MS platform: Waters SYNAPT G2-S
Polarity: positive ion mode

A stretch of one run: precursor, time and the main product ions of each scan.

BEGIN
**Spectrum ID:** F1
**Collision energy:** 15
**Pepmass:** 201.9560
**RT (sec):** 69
82.065/51
85.028/35
101.015/100
103.923/35
109.972/29
114.998/63
118.974/49
122.940/55
131.948/73
142.942/41
144.106/33
144.869/72
148.051/39
167.919/76
174.093/27
184.035/29
192.939/45
194.045/53
END

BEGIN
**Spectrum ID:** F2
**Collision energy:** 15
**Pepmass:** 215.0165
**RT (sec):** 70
69.952/39
84.960/93
110.974/63
118.917/61
118.921/83
127.071/95
127.863/100
130.893/34
132.906/73
136.923/61
136.931/41
138.892/63
138.970/100
139.865/38
153.167/59
155.032/71
167.918/63
175.914/56
180.038/63
197.105/48
END

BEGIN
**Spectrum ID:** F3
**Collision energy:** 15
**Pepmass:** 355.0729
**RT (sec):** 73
84.043/53
97.991/47
122.936/37
124.006/46
136.934/100
153.907/73
157.935/31
165.904/45
169.058/34
169.860/42
177.031/61
187.960/56
189.834/39
204.907/47
206.826/39
211.845/31
222.873/31
231.925/32
234.913/84
270.015/31
270.839/42
273.299/71
281.783/69
288.075/52
292.004/39
310.045/79
321.931/37
330.934/35
END

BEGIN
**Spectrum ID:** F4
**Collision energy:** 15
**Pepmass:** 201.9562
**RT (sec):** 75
72.937/27
73.938/38
78.088/36
87.099/39
90.057/55
95.911/46
116.931/27
118.835/34
123.994/46
132.905/46
132.968/100
134.892/29
145.912/71
145.927/54
149.907/57
159.206/41
166.054/30
174.123/59
181.019/59
183.095/32
END

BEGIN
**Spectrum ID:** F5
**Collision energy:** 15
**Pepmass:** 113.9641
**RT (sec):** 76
71.548/100
END

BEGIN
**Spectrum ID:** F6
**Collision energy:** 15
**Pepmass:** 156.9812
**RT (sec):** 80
50.078/50
71.930/30
72.940/57
84.107/43
110.095/41
117.934/50
117.961/41
118.090/93
131.051/35
138.964/72
142.125/100
148.841/37
END

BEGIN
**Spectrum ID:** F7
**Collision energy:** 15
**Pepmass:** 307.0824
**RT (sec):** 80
81.953/8
132.905/21
143.997/6
144.014/7
149.907/5
177.038/7
181.059/6
185.039/9
190.895/5
192.870/13
193.872/5
193.921/6
204.977/5
209.873/100
210.871/14
210.879/18
216.830/6
225.888/5
227.886/22
228.885/8
230.879/5
231.044/12
243.041/11
245.894/7
250.900/26
257.080/10
262.817/6
268.917/5
END

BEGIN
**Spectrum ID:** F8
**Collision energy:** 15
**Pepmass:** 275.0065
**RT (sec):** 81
70.941/30
71.953/34
85.040/46
105.071/36
108.044/42
110.977/65
111.872/42
111.893/52
116.928/52
120.925/31
129.077/31
135.869/30
144.868/82
145.936/34
148.910/39
155.974/82
156.979/100
164.883/33
167.919/71
171.007/31
186.869/77
190.931/36
192.889/49
198.858/42
207.987/50
214.910/34
237.115/36
248.744/67
END

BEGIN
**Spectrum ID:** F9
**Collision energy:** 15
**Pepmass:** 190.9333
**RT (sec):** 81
118.921/49
122.972/100
130.902/51
132.905/88
133.117/29
134.892/35
136.046/31
147.989/41
150.919/45
162.055/33
175.924/47
188.956/45
END

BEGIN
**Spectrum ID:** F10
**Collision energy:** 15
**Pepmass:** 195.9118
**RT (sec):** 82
72.939/58
110.972/35
114.965/32
118.919/99
128.982/29
137.015/43
138.962/100
138.966/30
139.865/51
139.956/22
140.950/38
160.798/22
END

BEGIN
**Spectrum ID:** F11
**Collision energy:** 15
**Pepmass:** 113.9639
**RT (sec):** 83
70.087/46
75.939/66
82.956/40
95.864/43
103.854/100
END

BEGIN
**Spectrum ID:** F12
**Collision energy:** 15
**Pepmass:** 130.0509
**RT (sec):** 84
98.808/100
98.962/59
END

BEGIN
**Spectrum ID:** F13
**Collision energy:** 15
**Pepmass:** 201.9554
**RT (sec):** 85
103.052/46
112.899/57
118.063/63
124.967/60
129.059/100
132.084/74
143.072/71
149.907/51
END

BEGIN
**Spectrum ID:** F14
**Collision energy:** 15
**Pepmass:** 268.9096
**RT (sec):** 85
102.943/23
117.882/19
119.034/16
119.039/26
129.877/9
132.905/14
133.155/10
136.060/46
136.065/14
136.134/34
144.893/9
149.907/45
150.912/13
158.890/15
167.183/15
167.918/100
172.857/11
183.856/9
184.883/31
190.869/9
192.853/20
195.045/9
210.882/36
213.882/19
213.971/9
228.892/21
230.874/15
250.907/24
END

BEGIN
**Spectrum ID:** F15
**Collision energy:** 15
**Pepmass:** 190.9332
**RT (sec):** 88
70.930/54
74.917/30
81.067/71
96.964/75
106.941/62
107.048/95
107.051/72
112.143/65
112.903/51
115.009/40
132.927/33
132.941/68
133.902/32
135.042/36
144.074/43
148.956/31
150.161/43
150.916/100
152.198/84
154.007/30
158.939/44
162.059/51
163.825/30
168.928/65
176.812/49
178.058/44
183.172/41
189.019/86
END

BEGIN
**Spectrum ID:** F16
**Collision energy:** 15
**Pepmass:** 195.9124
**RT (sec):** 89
73.943/39
118.919/100
120.954/56
136.897/42
140.897/25
154.905/29
156.962/31
169.076/47
177.920/56
184.972/73
END

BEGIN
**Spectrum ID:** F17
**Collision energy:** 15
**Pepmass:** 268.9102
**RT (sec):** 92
119.034/12
119.038/5
120.040/4
136.019/4
136.062/100
137.061/7
137.067/7
145.933/3
146.073/3
146.996/4
149.907/7
150.913/5
166.931/5
172.882/4
177.038/4
177.045/7
193.867/4
202.860/5
205.881/4
209.874/4
209.938/3
210.882/11
210.934/3
212.870/10
214.012/3
220.883/5
233.064/3
238.884/4
END

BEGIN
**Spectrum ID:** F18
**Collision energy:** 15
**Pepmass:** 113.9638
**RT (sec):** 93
52.012/58
108.361/100
110.148/72
END

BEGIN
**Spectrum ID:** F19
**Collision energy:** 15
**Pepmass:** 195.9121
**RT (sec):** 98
108.055/18
117.935/14
118.919/36
120.910/20
120.953/30
123.107/21
130.077/16
132.907/46
136.931/100
138.968/14
139.952/24
152.061/21
156.894/14
192.874/25
END

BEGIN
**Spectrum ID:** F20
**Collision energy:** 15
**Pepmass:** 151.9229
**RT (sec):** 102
72.938/37
72.958/100
107.036/66
END

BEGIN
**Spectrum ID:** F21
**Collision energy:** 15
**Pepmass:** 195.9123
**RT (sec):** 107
56.963/33
98.973/29
118.923/75
120.949/22
120.954/100
122.952/46
128.900/29
136.045/64
136.929/58
138.929/54
139.960/37
156.886/43
156.964/70
163.085/37
END

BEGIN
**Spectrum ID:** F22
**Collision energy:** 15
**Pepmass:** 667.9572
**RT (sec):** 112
110.070/75
153.068/30
156.075/42
181.061/41
182.064/27
195.082/44
197.105/36
245.074/33
246.074/31
247.022/35
291.858/32
306.016/53
320.185/62
330.163/32
358.990/28
412.677/39
435.207/44
470.989/33
480.132/31
480.892/48
505.248/31
505.469/31
612.651/32
649.938/33
650.785/28
650.796/100
655.959/54
662.620/34
END

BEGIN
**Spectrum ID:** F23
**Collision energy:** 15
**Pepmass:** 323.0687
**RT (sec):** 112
100.990/39
116.015/100
118.919/44
133.910/40
139.934/45
141.024/53
142.033/54
144.026/53
145.018/46
149.065/31
152.096/45
153.070/33
172.976/30
185.034/54
189.939/42
190.931/33
205.876/65
207.875/53
208.863/30
208.951/47
209.931/35
216.205/30
221.898/74
221.925/49
224.893/33
236.838/72
243.043/82
317.332/84
END

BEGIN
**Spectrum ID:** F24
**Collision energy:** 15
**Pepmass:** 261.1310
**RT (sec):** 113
82.953/5
87.099/5
111.890/3
115.964/4
116.907/4
132.904/7
133.912/8
144.888/3
148.922/3
150.916/3
151.120/3
151.924/10
152.983/5
169.932/7
181.932/2
186.024/6
197.001/5
198.119/4
198.972/6
203.005/2
204.861/4
209.965/3
218.946/3
227.880/2
227.885/5
245.899/5
254.059/3
261.130/100
END

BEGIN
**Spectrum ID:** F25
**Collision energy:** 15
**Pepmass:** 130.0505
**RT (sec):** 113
71.928/56
77.040/100
89.039/68
93.870/71
117.060/91
121.881/52
END

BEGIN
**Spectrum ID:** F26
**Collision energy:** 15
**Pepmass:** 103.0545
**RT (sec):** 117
62.320/100
END

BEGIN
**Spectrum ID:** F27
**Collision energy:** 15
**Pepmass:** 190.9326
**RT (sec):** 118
105.861/35
107.050/100
110.062/41
119.074/63
122.074/33
126.900/81
128.905/26
132.898/20
132.901/56
134.094/41
135.042/57
136.050/41
141.069/52
150.915/35
151.910/28
END

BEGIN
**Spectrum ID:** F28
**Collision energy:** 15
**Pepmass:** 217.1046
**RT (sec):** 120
61.903/13
62.048/11
76.029/11
79.056/15
94.043/20
101.961/10
104.002/16
109.074/23
112.129/13
116.015/12
116.952/15
118.919/16
119.975/14
120.915/12
122.940/13
128.947/17
130.979/10
136.962/18
138.966/13
143.986/10
156.141/17
160.076/10
169.893/19
203.057/11
207.030/18
212.143/13
214.022/12
217.105/100
END

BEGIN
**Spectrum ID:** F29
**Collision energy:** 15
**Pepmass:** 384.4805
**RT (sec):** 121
84.961/49
96.044/40
112.087/81
120.083/43
126.054/61
129.103/60
138.066/37
152.066/54
171.859/49
183.924/63
205.867/39
214.006/37
217.921/43
226.022/52
229.867/39
252.826/36
282.795/94
307.848/63
308.163/39
311.157/55
312.076/45
326.807/51
334.753/37
340.151/70
340.199/91
346.737/100
347.374/40
362.062/43
END

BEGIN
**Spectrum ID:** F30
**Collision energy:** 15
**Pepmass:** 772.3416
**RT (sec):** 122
171.073/38
335.135/29
337.100/23
437.734/43
455.286/24
463.187/23
463.982/26
543.655/25
552.198/23
565.202/27
595.638/62
619.310/33
631.636/37
658.645/41
668.039/31
668.317/28
692.157/47
709.857/39
716.571/69
721.304/35
723.446/55
725.354/24
732.334/62
732.793/51
751.564/72
759.973/24
766.267/24
768.164/100
END

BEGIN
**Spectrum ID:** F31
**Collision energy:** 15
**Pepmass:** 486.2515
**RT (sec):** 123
57.970/50
86.099/68
100.901/57
110.070/65
110.073/96
111.075/56
120.081/100
127.859/57
129.101/42
132.011/58
148.055/54
182.904/50
200.185/42
227.781/42
276.146/55
307.911/81
365.178/42
389.753/71
392.761/43
398.223/47
409.038/42
412.799/42
422.208/63
433.820/56
433.852/44
436.798/41
471.517/43
484.235/51
END

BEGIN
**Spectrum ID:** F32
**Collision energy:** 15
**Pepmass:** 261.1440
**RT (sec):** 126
69.071/87
74.060/43
88.951/30
97.028/43
101.943/37
110.973/42
114.968/28
118.067/49
120.082/85
131.917/51
133.031/77
133.905/100
133.912/72
141.003/92
146.061/30
157.072/30
160.038/49
161.905/49
170.026/38
170.096/42
187.004/40
191.039/42
204.235/47
205.091/36
221.875/57
222.873/83
238.964/43
243.044/30
END

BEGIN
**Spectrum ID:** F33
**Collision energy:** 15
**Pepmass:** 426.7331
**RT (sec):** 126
70.066/41
95.061/51
96.042/45
119.994/45
122.009/60
129.102/55
131.085/41
139.034/40
149.040/61
150.081/41
155.083/98
177.034/62
177.148/83
180.050/62
181.062/68
185.037/94
199.071/48
206.116/48
229.112/39
231.045/61
234.978/100
243.039/52
245.014/44
249.066/59
276.008/40
288.064/55
306.078/67
390.988/49
END

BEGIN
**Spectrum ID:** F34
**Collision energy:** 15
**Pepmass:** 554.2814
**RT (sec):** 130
110.070/53
120.082/31
152.119/34
184.044/34
199.068/52
199.107/32
213.086/34
230.965/41
257.120/55
266.061/32
275.927/35
333.711/49
335.722/55
347.032/31
348.014/52
348.692/61
371.806/45
373.084/42
393.092/51
409.728/41
411.014/43
454.997/33
501.917/45
504.485/48
525.339/33
526.624/100
546.299/48
550.275/47
END

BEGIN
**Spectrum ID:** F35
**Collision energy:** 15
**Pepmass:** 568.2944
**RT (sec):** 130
84.082/36
97.077/40
110.072/64
140.017/43
141.066/45
150.064/30
159.079/56
169.060/29
207.148/27
209.058/31
234.786/31
255.811/35
302.017/32
323.067/28
325.295/35
332.095/38
353.184/28
353.997/34
363.116/34
457.209/29
472.378/66
490.258/28
501.204/37
512.252/44
534.313/55
534.824/52
561.632/39
568.287/100
END

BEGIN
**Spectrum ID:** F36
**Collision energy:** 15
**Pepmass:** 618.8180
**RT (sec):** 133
84.081/25
110.071/100
126.054/26
475.299/28
508.475/51
525.939/36
533.018/40
537.613/47
540.269/25
549.542/28
560.783/25
572.284/27
584.632/62
585.794/47
589.616/51
590.643/53
590.805/60
590.960/83
591.470/31
601.810/26
602.468/25
603.992/43
604.312/39
606.635/27
606.980/49
612.807/39
612.823/35
615.807/33
END

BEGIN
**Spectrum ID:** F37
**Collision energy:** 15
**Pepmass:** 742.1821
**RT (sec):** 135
110.072/53
215.138/41
223.118/38
235.117/44
306.682/52
416.110/43
459.234/39
479.136/32
506.718/38
532.726/34
554.157/33
589.950/37
595.829/50
609.003/37
644.227/45
644.821/34
676.614/37
690.639/44
703.939/71
703.967/64
705.760/67
705.961/44
708.378/74
708.559/42
710.334/48
713.393/37
735.290/49
739.238/100
END

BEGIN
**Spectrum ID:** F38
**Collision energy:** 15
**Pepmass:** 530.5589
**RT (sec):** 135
84.081/71
112.089/48
115.088/50
122.070/88
129.069/68
129.104/67
148.055/70
152.043/68
152.089/61
156.110/50
165.102/58
176.104/74
195.082/56
207.088/64
235.117/48
238.053/70
242.134/48
258.161/100
356.167/64
362.160/52
370.180/59
371.186/62
393.730/48
424.699/67
488.200/52
520.273/58
526.518/52
526.534/85
END

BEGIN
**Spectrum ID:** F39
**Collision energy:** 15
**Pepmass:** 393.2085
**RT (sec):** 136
393.208/100
END

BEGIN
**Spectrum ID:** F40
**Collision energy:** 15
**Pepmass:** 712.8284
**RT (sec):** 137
70.066/29
72.081/45
84.045/19
84.082/17
102.056/18
111.057/24
120.081/35
126.057/17
129.103/35
226.122/24
283.104/20
505.218/27
505.233/32
514.695/28
516.242/21
540.275/36
597.258/24
618.307/41
645.285/17
650.686/37
660.273/18
665.620/22
693.820/18
700.466/24
706.310/27
708.307/18
712.819/80
712.832/100
END

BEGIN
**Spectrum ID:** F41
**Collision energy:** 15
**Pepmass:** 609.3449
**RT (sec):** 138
86.097/42
110.071/49
136.077/43
155.078/53
183.116/40
242.151/47
281.149/100
309.139/38
350.088/38
356.190/50
357.221/38
365.046/42
395.210/55
402.206/46
419.695/55
461.275/47
469.280/54
477.701/40
512.300/54
525.276/56
539.232/43
549.272/49
554.960/41
562.011/38
563.187/68
572.813/45
585.954/72
597.955/82
END

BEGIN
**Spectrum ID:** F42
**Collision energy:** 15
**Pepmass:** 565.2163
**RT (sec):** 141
128.059/38
129.104/84
138.056/41
146.057/42
199.074/39
251.994/87
257.080/87
277.044/41
281.043/37
283.981/49
300.114/37
322.050/45
327.709/45
342.298/42
353.985/43
384.293/56
395.206/45
405.086/38
443.035/42
449.077/79
463.228/48
465.065/40
485.159/50
490.494/36
499.688/83
502.018/65
507.181/52
562.865/100
END

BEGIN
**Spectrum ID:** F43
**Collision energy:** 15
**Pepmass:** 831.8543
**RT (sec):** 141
129.098/24
134.121/17
419.755/30
528.247/18
531.944/17
547.694/18
567.662/14
585.712/20
587.076/13
602.100/16
635.642/24
637.222/21
664.674/28
664.727/14
679.478/16
680.780/22
696.982/14
707.163/14
711.278/18
775.762/14
782.339/16
793.258/40
793.276/17
793.763/25
794.391/29
812.320/17
820.643/15
831.860/100
END

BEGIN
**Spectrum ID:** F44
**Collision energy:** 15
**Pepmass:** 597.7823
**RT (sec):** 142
72.079/81
120.082/56
130.050/71
130.064/51
142.065/90
241.129/53
252.131/54
266.076/51
282.044/100
283.201/56
317.874/49
322.049/68
350.168/51
370.159/60
431.158/50
440.684/53
475.016/56
480.174/72
482.687/74
483.148/68
497.458/65
498.557/68
504.089/49
510.310/54
536.286/49
537.771/49
549.261/50
597.779/88
END

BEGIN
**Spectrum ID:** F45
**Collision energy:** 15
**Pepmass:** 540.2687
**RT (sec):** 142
88.038/46
102.055/65
112.062/71
136.042/49
144.079/44
146.094/48
215.124/44
226.119/100
228.119/63
232.130/67
333.022/49
333.104/67
337.979/60
400.769/71
402.114/97
402.688/75
420.126/56
426.281/48
452.196/60
473.136/43
473.745/51
479.237/52
485.226/49
489.215/57
496.167/51
497.017/41
529.272/68
533.641/49
END

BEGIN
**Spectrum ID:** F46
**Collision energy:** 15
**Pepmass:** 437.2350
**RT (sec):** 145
437.235/100
END

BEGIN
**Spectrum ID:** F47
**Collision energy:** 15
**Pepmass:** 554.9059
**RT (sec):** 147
110.074/76
129.103/45
151.985/47
175.038/84
193.088/50
257.143/76
263.983/100
270.112/55
319.185/50
326.751/62
329.229/55
338.081/55
357.042/93
357.220/48
359.802/45
381.099/41
408.702/52
428.130/60
430.140/55
436.276/47
443.804/50
449.300/50
451.187/48
455.044/69
469.010/47
471.213/79
507.271/62
550.639/72
END

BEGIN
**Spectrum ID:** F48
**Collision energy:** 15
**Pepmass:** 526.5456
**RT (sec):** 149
84.045/47
84.080/43
120.080/55
144.066/41
182.042/41
197.091/37
206.020/45
214.086/35
244.992/47
264.031/48
269.060/45
278.100/45
297.043/41
342.140/37
386.130/35
427.159/52
445.656/100
446.103/40
452.507/43
462.182/47
464.237/53
485.534/47
493.513/55
493.854/39
499.874/37
509.711/39
510.213/51
511.197/37
END

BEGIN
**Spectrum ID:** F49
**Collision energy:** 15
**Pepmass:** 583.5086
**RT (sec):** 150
70.065/22
99.055/20
225.171/19
270.194/21
329.230/19
357.224/28
486.265/19
489.275/40
499.254/20
504.029/22
504.536/22
504.564/20
512.509/34
538.058/25
542.756/22
550.036/23
554.282/24
557.486/28
560.609/23
564.776/27
567.969/23
568.566/30
579.705/36
580.113/27
580.304/24
580.807/22
580.904/29
583.505/100
END

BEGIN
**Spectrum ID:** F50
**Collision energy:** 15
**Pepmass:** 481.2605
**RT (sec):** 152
481.261/100
END

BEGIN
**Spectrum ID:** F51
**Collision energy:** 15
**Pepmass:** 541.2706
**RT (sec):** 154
100.991/24
131.052/34
136.109/43
143.117/24
189.043/66
217.109/35
233.072/24
267.857/33
286.129/71
288.762/27
289.730/100
318.120/49
321.124/31
326.061/31
327.064/30
355.767/24
362.083/35
376.698/27
385.770/33
391.784/30
401.379/25
417.305/34
438.222/26
442.224/33
453.236/36
481.265/30
523.273/31
530.387/24
END
